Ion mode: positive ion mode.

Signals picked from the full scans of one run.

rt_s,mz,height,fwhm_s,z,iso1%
360,193.047,6.1e1,2,-,-
360,114.954,4.4e1,4,-,-
362,128.953,4.1e1,45,-,-
365,543.205,1.8e2,4,-,-
365,599.122,4.5e1,3,-,-
367,665.280,6.5e1,4,-,-
367,519.183,4.0e1,5,-,-
368,114.958,4.6e1,4,-,-
368,575.180,4.1e1,4,-,-
369,137.964,7.2e1,81,-,-
370,366.118,4.4e1,2,-,-
372,140.996,9.0e1,5,-,-
372,691.299,4.5e1,3,-,-
373,403.615,7.7e1,2,-,-
373,207.065,5.4e1,9,-,-
373,142.989,4.4e1,24,-,-
374,748.306,8.4e1,4,-,-
374,404.615,3.9e1,5,-,-
374,660.290,1.5e2,4,1,56
375,147.935,7.9e1,17,-,-
375,630.282,5.6e1,3,-,-
375,544.246,1.8e2,2,-,-
376,138.979,1.3e2,103,-,-
376,112.015,9.1e1,13,-,-
376,617.292,6.7e1,4,-,-
377,677.275,1.6e2,7,1,42
377,140.994,9.8e1,37,-,-
377,679.287,8.5e1,3,1,39
378,677.283,1.4e2,6,-,-
378,662.276,5.9e1,3,-,-
378,538.219,5.1e1,3,-,-
379,712.277,6.8e1,4,-,-
379,398.040,5.1e1,5,-,-
379,599.120,1.5e2,7,-,-
379,399.035,1.2e2,4,-,-
379,688.280,1.2e2,4,1,68
379,191.140,9.6e1,5,-,-
379,177.054,7.4e1,18,-,-
379,231.973,5.5e1,3,-,-
379,161.095,5.2e1,4,-,-
